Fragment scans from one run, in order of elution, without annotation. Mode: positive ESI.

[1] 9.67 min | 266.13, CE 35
(249.00 100)

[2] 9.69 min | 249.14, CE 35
(101.05 5); (115.01 31); (117.03 13); (172.99 100); (173.97 4); (174.97 6); (230.99 6)

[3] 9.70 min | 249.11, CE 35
(101.07 7); (114.99 32); (117.09 14); (173.01 100); (174.16 7); (175.12 6); (230.86 8)

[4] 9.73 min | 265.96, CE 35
(218.96 2); (248.55 14); (249.20 100)

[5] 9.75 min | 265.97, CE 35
(219.02 4); (247.01 2); (249.02 100)

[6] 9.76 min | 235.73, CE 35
(86.13 100); (87.11 4); (195.02 3); (214.98 3); (215.85 3); (217.04 6); (218.03 4); (226.79 2)

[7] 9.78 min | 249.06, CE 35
(101.04 6); (114.98 30); (117.05 14); (133.05 2); (172.95 100); (174.06 2); (175.00 8); (230.96 6)

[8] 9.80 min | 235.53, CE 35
(86.04 100); (87.08 4); (163.00 2); (195.06 4); (214.09 2); (215.29 3); (216.22 3); (217.01 6); (218.05 4); (226.63 2)

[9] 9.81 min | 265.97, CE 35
(219.06 2); (249.06 100)

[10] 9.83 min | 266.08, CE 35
(247.01 2); (249.05 100)

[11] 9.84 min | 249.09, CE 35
(101.02 6); (114.99 29); (117.05 13); (172.99 100); (174.04 4); (175.03 7); (231.06 5)

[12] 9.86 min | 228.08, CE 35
(169.11 100); (170.09 9); (211.20 2)

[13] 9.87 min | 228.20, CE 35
(169.12 100); (170.12 9)

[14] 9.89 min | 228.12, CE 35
(169.08 100); (170.11 8)

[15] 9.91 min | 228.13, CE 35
(169.08 100); (170.19 9)

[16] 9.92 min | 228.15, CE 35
(169.10 100); (170.20 10)

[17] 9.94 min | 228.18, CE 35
(169.09 100); (170.19 9)

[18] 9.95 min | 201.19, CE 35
(116.14 7); (157.12 100); (158.19 8); (183.15 4)

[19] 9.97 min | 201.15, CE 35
(116.14 6); (157.09 100); (158.14 8); (183.07 4)

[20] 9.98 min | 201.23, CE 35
(116.13 5); (157.11 100); (158.06 8); (183.08 5)

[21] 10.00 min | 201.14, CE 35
(116.07 7); (129.07 3); (155.06 3); (157.10 100); (158.12 8); (183.21 6)

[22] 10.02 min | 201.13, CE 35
(111.03 3); (116.07 6); (128.98 5); (155.18 5); (157.11 100); (158.13 9); (183.14 8)

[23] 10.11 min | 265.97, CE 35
(249.06 100)

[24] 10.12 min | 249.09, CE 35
(101.04 6); (115.03 31); (117.09 11); (173.02 100); (173.98 5); (175.06 7); (230.34 2); (231.11 5)

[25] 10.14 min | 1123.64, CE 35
(863.44 2); (898.58 2); (994.57 7); (995.66 5); (1037.69 4); (1038.73 2); (1065.62 100); (1066.66 66); (1067.61 22); (1095.76 4); (1096.65 2); (1105.69 28); (1106.71 18); (1107.76 7)

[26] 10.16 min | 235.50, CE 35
(86.02 100); (87.14 6); (142.10 2); (214.02 3); (215.02 2); (215.96 2); (216.97 14); (218.06 3)

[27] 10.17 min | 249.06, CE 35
(101.04 6); (114.96 33); (117.07 11); (173.04 100); (174.13 3); (175.10 7); (230.99 5)

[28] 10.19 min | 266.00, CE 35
(248.39 7); (249.05 100)

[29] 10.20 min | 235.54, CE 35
(85.98 100); (87.16 5); (142.07 3); (194.98 2); (216.14 3); (217.04 14); (218.08 4); (218.94 2)

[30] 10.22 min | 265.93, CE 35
(246.98 2); (249.02 100)

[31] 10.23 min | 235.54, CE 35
(86.03 100); (87.02 6); (142.12 2); (195.07 2); (213.83 2); (215.01 2); (216.24 3); (217.00 10); (217.99 3)

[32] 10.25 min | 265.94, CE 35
(249.03 100)

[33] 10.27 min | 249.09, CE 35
(101.16 5); (115.04 29); (117.06 10); (173.01 100); (174.32 5); (175.19 5); (230.99 6)

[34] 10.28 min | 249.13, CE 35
(101.05 5); (114.94 30); (117.02 12); (173.02 100); (174.06 4); (174.97 5); (231.21 4)

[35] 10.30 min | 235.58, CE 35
(85.97 100); (87.12 6); (195.09 3); (216.19 2); (217.03 11); (218.04 3)

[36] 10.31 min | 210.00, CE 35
(174.99 7); (192.93 100); (193.92 4)

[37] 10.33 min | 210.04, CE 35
(174.93 8); (192.90 100); (194.04 6)

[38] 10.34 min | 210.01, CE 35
(174.97 9); (192.90 100); (194.03 5)

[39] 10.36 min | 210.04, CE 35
(175.01 8); (192.96 100); (193.94 5)

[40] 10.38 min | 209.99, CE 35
(175.03 8); (192.87 100); (194.05 4)

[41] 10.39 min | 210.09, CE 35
(175.05 8); (192.90 100); (194.03 5)

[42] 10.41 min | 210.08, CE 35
(174.89 7); (192.91 100); (194.02 6)

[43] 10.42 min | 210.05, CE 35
(175.02 7); (192.89 100); (193.94 4)

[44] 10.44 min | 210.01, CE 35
(175.03 8); (192.90 100); (193.99 5)

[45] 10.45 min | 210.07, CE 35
(174.90 8); (192.94 100); (193.98 5)

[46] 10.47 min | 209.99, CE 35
(174.93 7); (192.93 100); (193.95 4)

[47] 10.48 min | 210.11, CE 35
(175.01 8); (192.94 100); (193.95 5)

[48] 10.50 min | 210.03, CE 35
(174.94 9); (192.94 100); (193.97 5)

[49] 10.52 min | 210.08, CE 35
(174.94 7); (192.90 100); (193.98 6)

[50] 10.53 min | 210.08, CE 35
(174.92 8); (192.89 100); (194.00 5)

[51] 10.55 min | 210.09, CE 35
(174.91 8); (192.90 100); (193.90 5)

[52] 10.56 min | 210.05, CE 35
(174.95 8); (192.94 100); (194.09 5)

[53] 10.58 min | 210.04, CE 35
(175.00 8); (192.91 100); (193.95 5)

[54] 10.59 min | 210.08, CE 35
(174.98 8); (192.93 100); (193.99 6)

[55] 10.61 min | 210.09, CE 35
(174.92 8); (192.89 100); (193.96 5)

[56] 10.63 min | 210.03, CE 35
(175.04 8); (192.92 100); (194.01 4)

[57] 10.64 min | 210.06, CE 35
(174.97 8); (192.89 100); (193.91 5)

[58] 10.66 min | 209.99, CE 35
(174.95 9); (192.95 100); (194.03 5)

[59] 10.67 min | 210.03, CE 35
(174.94 7); (192.94 100); (194.00 5)

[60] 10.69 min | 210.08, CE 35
(174.94 8); (192.91 100); (193.89 5)

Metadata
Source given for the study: Lotus japonicus
Mass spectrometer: LTQ-FT (Thermo Fisher Scientific)
Sample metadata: tissue: flower; ecotype: MG-20; organism: Lotus japonicus
Study: Metabolic profiling of flavonoids in Lotus japonicus
Repository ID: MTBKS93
